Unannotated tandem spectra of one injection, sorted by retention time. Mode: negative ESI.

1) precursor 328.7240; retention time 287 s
# Peak m/z	Relative intensity
160.8460	10000

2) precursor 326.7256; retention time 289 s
# Peak m/z	Relative intensity
158.8466	7837
160.8435	10000
250.7560	2761

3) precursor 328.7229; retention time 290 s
# Peak m/z	Relative intensity
160.8440	10000

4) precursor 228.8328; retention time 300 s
# Peak m/z	Relative intensity
126.9064	10000

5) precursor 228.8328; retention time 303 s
# Peak m/z	Relative intensity
188.9396	10000

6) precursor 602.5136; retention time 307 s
# Peak m/z	Relative intensity
170.8450	8521
214.8363	10000

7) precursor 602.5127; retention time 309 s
# Peak m/z	Relative intensity
184.8237	3225
214.8358	10000
216.8353	3386

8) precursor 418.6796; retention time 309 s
# Peak m/z	Relative intensity
160.8422	10000

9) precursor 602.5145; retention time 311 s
# Peak m/z	Relative intensity
214.8375	10000

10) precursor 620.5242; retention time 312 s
# Peak m/z	Relative intensity
158.8427	670
180.8254	813
226.8348	5747
228.8328	10000
230.8186	1070
230.8324	6079
230.8739	528
370.6790	656
372.6728	1184

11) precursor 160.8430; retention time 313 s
# Peak m/z	Relative intensity
160.8436	10000

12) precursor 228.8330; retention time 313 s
# Peak m/z	Relative intensity
188.9405	10000

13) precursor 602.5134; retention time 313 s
# Peak m/z	Relative intensity
169.9270	5278
172.8453	5278
214.8354	10000

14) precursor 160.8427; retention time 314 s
# Peak m/z	Relative intensity
160.8442	10000

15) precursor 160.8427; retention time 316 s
# Peak m/z	Relative intensity
160.8409	10000

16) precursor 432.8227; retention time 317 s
# Peak m/z	Relative intensity
158.8449	10000
160.8421	6357
162.8456	769
180.8276	952
185.9917	972
186.9897	1599
370.6758	972

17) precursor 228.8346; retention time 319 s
# Peak m/z	Relative intensity
122.9679	10000

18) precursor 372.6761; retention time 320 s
# Peak m/z	Relative intensity
158.8457	2605
160.8433	10000
162.8418	4604
252.7512	590

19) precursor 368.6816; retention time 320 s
# Peak m/z	Relative intensity
158.8458	10000
160.8421	4341

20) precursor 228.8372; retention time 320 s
# Peak m/z	Relative intensity
126.9047	10000

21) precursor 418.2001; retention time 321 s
# Peak m/z	Relative intensity
158.8405	7285
160.8450	10000
163.0876	9507
418.1971	7036

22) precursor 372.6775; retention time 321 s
# Peak m/z	Relative intensity
158.8461	3340
160.8435	10000
162.8412	5068

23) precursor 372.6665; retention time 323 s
# Peak m/z	Relative intensity
158.8457	3159
160.8431	10000
162.8410	4011

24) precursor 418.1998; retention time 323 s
# Peak m/z	Relative intensity
158.8452	2129
160.8427	10000
190.0977	2476
418.2035	5396

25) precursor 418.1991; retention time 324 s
# Peak m/z	Relative intensity
148.0660	3547
158.8442	7661
160.8429	10000
163.0868	4597
190.0978	4758
252.0925	3225
280.8601	3872
418.1973	7983

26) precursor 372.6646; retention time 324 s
# Peak m/z	Relative intensity
158.8452	2664
160.8425	10000
162.8413	4143
238.7525	491
252.7523	746

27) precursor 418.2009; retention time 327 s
# Peak m/z	Relative intensity
158.8460	6099
160.8431	10000
163.0868	2766
190.0993	5957
200.1048	3049
310.1141	2908
418.2030	6030

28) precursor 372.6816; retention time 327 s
# Peak m/z	Relative intensity
158.8460	2769
160.8430	10000
162.8416	2500

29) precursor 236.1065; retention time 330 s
# Peak m/z	Relative intensity
177.0923	10000

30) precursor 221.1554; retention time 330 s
# Peak m/z	Relative intensity
221.1544	10000

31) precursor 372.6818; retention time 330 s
# Peak m/z	Relative intensity
158.8458	2042
160.8425	10000
162.8417	3010

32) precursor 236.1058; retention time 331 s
# Peak m/z	Relative intensity
177.0925	9165
189.1319	10000
192.1146	6831
218.0979	8667

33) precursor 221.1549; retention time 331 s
# Peak m/z	Relative intensity
116.9282	5396
134.9585	5132
221.1522	10000

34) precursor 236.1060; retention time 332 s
# Peak m/z	Relative intensity
192.1162	10000

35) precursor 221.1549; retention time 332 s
# Peak m/z	Relative intensity
221.1577	10000

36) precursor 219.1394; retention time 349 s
# Peak m/z	Relative intensity
174.8423	8604
219.1394	10000

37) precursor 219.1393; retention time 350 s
# Peak m/z	Relative intensity
174.8400	4197
219.1393	10000

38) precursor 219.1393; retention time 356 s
# Peak m/z	Relative intensity
219.1413	10000

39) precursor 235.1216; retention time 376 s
# Peak m/z	Relative intensity
177.0901	10000

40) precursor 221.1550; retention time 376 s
# Peak m/z	Relative intensity
221.1566	10000

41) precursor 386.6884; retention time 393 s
# Peak m/z	Relative intensity
124.9238	10000

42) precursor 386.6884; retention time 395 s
# Peak m/z	Relative intensity
126.9039	10000

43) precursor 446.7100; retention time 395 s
# Peak m/z	Relative intensity
138.9421	9092
140.9391	10000

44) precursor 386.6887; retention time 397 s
# Peak m/z	Relative intensity
126.9034	10000

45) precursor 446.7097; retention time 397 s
# Peak m/z	Relative intensity
118.9804	4868
126.9052	5923
138.9390	10000

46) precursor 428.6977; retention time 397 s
# Peak m/z	Relative intensity
124.9251	10000

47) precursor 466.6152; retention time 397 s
# Peak m/z	Relative intensity
126.9060	10000
352.2447	2222

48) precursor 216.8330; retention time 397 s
# Peak m/z	Relative intensity
172.8426	10000

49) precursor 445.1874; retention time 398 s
# Peak m/z	Relative intensity
138.9409	10000
140.9374	8599

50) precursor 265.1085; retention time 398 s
# Peak m/z	Relative intensity
265.1490	10000

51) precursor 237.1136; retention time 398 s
# Peak m/z	Relative intensity
149.0984	10000

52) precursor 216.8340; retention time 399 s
# Peak m/z	Relative intensity
172.8441	10000

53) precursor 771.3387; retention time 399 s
# Peak m/z	Relative intensity
115.0382	2556
145.0508	8735
265.1082	10000
266.1075	1181
266.1268	1373

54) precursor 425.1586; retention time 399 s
# Peak m/z	Relative intensity
126.9045	10000

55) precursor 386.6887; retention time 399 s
# Peak m/z	Relative intensity
119.0513	10000
149.0608	8911

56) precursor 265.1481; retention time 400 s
# Peak m/z	Relative intensity
265.1489	10000

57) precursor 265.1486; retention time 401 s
# Peak m/z	Relative intensity
265.1489	10000

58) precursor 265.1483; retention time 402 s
# Peak m/z	Relative intensity
265.1489	10000

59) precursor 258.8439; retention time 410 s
# Peak m/z	Relative intensity
159.8336	10000

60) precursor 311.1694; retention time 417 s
# Peak m/z	Relative intensity
188.9429	2197
311.1713	10000

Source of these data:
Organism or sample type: Asparagopsis taxiformis
MS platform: Bruker timsTOF
Preparation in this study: Freeze-dried biomass extracted with DCM:MeOH 2:1, fractionated by VLC (B', D', F', H', I'); Kinetex C18 reversed phase, water/acetonitrile with formic acid gradient, timsTOF Pro 2, negative ESI, DDA.
Sample: sampling year: 2021; material: gametophyte thalli; time: Summer; chromatography: Reversed phase; Phenomenex Kinetex C18 (50 x 2.1mm,1.7um); month: 8
Dataset: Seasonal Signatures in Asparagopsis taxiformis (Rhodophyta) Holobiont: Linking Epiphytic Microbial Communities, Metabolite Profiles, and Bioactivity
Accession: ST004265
